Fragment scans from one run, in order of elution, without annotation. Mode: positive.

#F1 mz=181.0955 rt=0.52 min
95.9726 96
97.9235 69
98.0595 75
104.0588 96
136.0776 87
151.0778 54
153.1444 99
157.9716 108
159.9704 75
163.0479 87
163.0880 565
170.0393 96
171.0081 99
181.0973 999

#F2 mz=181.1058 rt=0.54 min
97.9688 112
103.0298 120
108.9648 92
113.9635 188
116.9422 96
121.0661 76
130.9671 108
136.0720 88
137.0599 92
137.0887 92
139.0526 144
139.9609 108
141.9576 64
153.0510 124
159.9699 224
163.0832 999
164.0904 164
165.0617 116
171.0284 128

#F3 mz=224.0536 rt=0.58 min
113.9593 42
116.0471 103
121.0620 48
121.0993 45
130.0651 48
133.0518 66
140.9971 39
144.0492 31
147.0810 42
162.0535 999
163.0567 243
164.0368 35
164.9915 43
166.0560 48
179.0617 31
180.9465 35
182.9464 50
182.9976 55
189.0348 47
204.9318 63
205.1905 27
206.0477 109
215.0658 40
224.0570 45

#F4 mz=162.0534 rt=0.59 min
100.0785 126
103.0377 83
106.0637 54
116.0435 67
117.0498 51
127.9616 75
132.0361 62
141.0466 96
148.0298 70
162.0518 999

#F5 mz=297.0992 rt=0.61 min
74.9995 100
81.0440 95
119.0585 73
122.0698 643
123.0757 60
144.1055 81
188.1072 76
189.1142 46
192.0556 49
203.0447 49
219.9763 62
246.0031 57
257.9980 52
260.0602 76
269.1095 128
279.2315 92
285.9497 106
297.1009 999

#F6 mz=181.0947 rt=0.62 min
97.9675 88
97.9865 68
113.9649 61
119.0678 37
122.0496 34
133.0155 47
136.0675 50
157.9756 64
159.9726 42
162.0538 34
163.0580 50
163.0856 584
164.0898 71
181.0963 999

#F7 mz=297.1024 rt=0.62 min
111.1155 139
114.0783 139
122.0729 999
123.0736 235
125.0978 143
136.0850 126
160.9635 87
161.0131 104
163.0949 109
180.1016 96
183.9936 135
188.1207 126
192.0641 139
196.9891 130
200.1048 122
215.0634 148
220.9212 104
222.0233 74
233.0768 91
242.0328 87
253.9254 130
269.1024 330
270.9724 117
279.1293 83
281.1138 165
295.1291 100

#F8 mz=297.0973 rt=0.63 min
83.0861 34
110.0720 45
121.0828 57
121.8750 59
122.0694 431
123.0784 136
147.0775 26
149.0624 47
190.1350 41
195.0584 34
201.0573 44
202.0434 38
205.0289 23
234.1131 29
250.0381 35
250.8822 37
257.2439 53
269.1046 35
276.1529 38
295.1935 60
297.0997 999

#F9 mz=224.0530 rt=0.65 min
97.9675 40
113.9595 34
116.0440 66
119.0437 40
134.0607 119
144.0447 69
149.0135 29
151.0022 32
153.0396 40
161.9757 75
162.0541 999
163.0546 48
164.0353 34
166.1412 29
168.9965 42
171.2133 29
177.1023 45
202.0428 45
206.0399 100
208.0437 61
224.0554 34

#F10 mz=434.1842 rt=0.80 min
115.0734 50
159.0571 85
169.1003 61
177.9963 69
200.0833 85
201.0823 63
203.0650 90
241.1823 58
245.0027 69
257.2405 90
268.1787 74
276.8340 55
313.0377 79
320.0667 85
323.1565 124
341.2608 53
342.9475 48
347.1670 50
404.1727 55
416.1807 58
417.1873 58
434.1895 999

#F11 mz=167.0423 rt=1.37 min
80.9439 93
83.0843 55
84.9577 295
112.9648 87
117.0722 64
124.0751 87
125.0615 90
125.9641 93
125.9870 84
138.9863 87
140.0312 162
140.9524 70
143.9967 211
149.0336 180
149.9644 72
151.0690 52
151.0944 122
162.0052 58
167.0419 999

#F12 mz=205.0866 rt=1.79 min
115.0568 57
116.0560 37
118.0391 46
119.0658 36
130.0632 70
132.0814 46
142.0651 39
143.0719 39
144.0786 52
146.0600 193
159.0887 146
170.0549 65
188.0697 999
189.0708 94

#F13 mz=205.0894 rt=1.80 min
83.0191 44
91.0523 45
117.0686 47
118.0608 28
119.0643 33
132.0788 142
142.0643 52
144.0790 217
146.0590 359
147.0625 158
158.9218 39
159.0889 61
163.0514 36
169.0884 34
170.0503 41
188.0699 999
188.1190 37
189.0709 192
190.0787 48
195.9697 33

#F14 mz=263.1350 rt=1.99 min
95.0815 31
122.0660 25
129.0253 49
169.8899 26
170.0670 45
188.0058 36
198.1116 40
199.1017 36
214.0109 27
221.0575 24
222.9337 26
227.7585 36
238.9519 31
261.1292 999
263.1344 242

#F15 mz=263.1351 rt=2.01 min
86.0957 25
155.0608 26
185.1126 22
195.0987 21
229.1412 22
245.0894 23
257.9629 26
261.1299 999
263.1360 294

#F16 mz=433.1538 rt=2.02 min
80.9809 88
110.0696 400
113.0586 61
122.0703 138
123.0781 237
124.0843 232
138.0663 63
139.0933 40
143.9818 40
144.0540 73
156.0635 40
167.0897 48
193.0221 42
198.9468 50
204.1105 42
212.9045 44
229.9407 46
253.0392 69
253.1179 46
254.1156 77
259.0498 71
264.0900 69
265.1122 54
282.1126 80
283.1271 40
332.8627 44
357.1189 71
374.0902 54
389.1468 44
410.1245 36
412.1209 34
431.0793 63
433.1507 999

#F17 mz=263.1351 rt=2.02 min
212.0683 37
261.1288 999
263.1344 233

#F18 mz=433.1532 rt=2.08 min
84.9565 11
110.0690 85
123.0773 214
124.0852 303
125.0886 34
126.0945 9
137.0839 16
141.0698 13
144.0486 15
144.9931 9
151.0378 8
160.0629 12
165.0481 9
167.0845 10
191.0833 10
192.0949 11
221.1416 8
223.1579 8
225.0970 12
235.1081 18
237.0859 11
249.1305 17
253.1102 46
254.1215 17
265.1057 11
282.1146 54
283.1057 18
283.1356 17
311.1861 8
331.1430 8
366.0615 10
366.1350 9
376.1719 15
396.0291 9
426.7289 10
433.1519 999

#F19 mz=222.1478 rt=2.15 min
80.9468 97
103.0371 75
118.0877 81
122.0950 370
135.1106 78
149.1261 62
159.0952 104
165.0544 71
168.9232 62
170.0858 94
176.0312 68
177.1398 52
180.9563 81
192.9520 84
205.1978 191
222.1507 999

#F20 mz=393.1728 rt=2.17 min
84.0416 69
101.0559 60
127.0722 72
130.0897 96
138.1341 84
149.1320 60
164.0608 114
190.9749 69
228.9148 81
261.1369 108
275.0067 51
279.0144 87
280.9532 81
294.9337 93
296.9455 48
327.7102 114
352.1933 81
353.0096 96
355.1906 69
359.8533 54
369.0190 87
369.9865 126
370.1986 66
370.9117 96
370.9590 63
373.1914 66
383.9634 96
393.1706 999

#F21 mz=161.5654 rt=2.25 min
97.0907 369
104.0343 424
120.0096 348
126.0422 999
129.0683 348
137.0143 348
139.0481 989
139.0901 554
139.9796 206
145.0201 293
148.0534 532

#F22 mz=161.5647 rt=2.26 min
98.9569 182
113.0352 270
139.0522 999
145.0193 211
148.0423 255
148.0591 532

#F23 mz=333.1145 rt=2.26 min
83.0459 32
96.0801 33
139.0152 32
156.9784 17
158.0823 23
159.0229 24
172.0251 31
181.0102 37
186.0515 29
217.0979 18
219.0057 27
234.8862 26
251.0913 29
253.0216 24
255.0865 31
255.1563 19
267.9581 20
275.1081 107
276.1118 32
285.1501 37
288.0373 25
291.1370 40
311.9365 31
315.1393 25
317.1573 23
321.8840 35
331.0074 25
333.1117 999

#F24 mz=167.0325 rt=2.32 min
79.0525 299
80.0589 61
84.9583 445
85.9631 68
99.9482 42
105.0353 80
123.0466 184
123.9892 57
146.0415 78
146.0590 64
149.1170 90
167.0321 999

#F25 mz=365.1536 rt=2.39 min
129.1553 44
136.0491 41
144.0653 34
171.1468 37
175.1450 67
196.0609 33
201.0856 46
221.8722 46
233.0770 33
235.1654 33
243.0384 46
266.0507 30
271.1119 37
310.0395 27
316.8520 31
340.9987 47
363.1663 123
365.1544 999

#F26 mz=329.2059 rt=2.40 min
87.0421 28
89.0590 754
90.0611 45
133.0851 999
134.0880 88
135.0858 30
177.1111 354
178.1167 61
221.1383 88
239.1446 59
283.1738 92
284.1834 21
327.1988 889
329.2106 56

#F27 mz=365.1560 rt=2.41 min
122.0719 20
167.9397 21
207.0509 25
249.0042 28
305.1582 103
333.1789 24
345.1015 24
362.9678 20
363.0054 22
363.1613 999
365.1561 871

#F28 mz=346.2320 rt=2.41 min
87.0425 21
89.0588 449
133.0850 432
134.0883 38
177.1113 196
178.1143 42
221.1358 32
239.1482 36
283.1763 37
327.1997 999
328.2029 322
329.2044 39
344.2250 76

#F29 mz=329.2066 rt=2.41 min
89.0588 882
90.0623 73
131.0690 25
133.0843 967
134.0872 68
177.1110 401
178.1151 87
221.1343 46
222.1427 22
239.1461 70
283.1760 72
284.1682 31
309.1883 23
327.1996 999

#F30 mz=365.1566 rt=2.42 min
305.1564 114
363.1617 999
365.1573 247

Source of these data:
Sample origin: Homo sapiens
Acquired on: maXis impact HD
Extract: 90% ethanol-water
Material: stool (fecal swab)
Method: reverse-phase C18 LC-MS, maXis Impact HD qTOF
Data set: American Gut Phase 1 - Metabolomics
Repository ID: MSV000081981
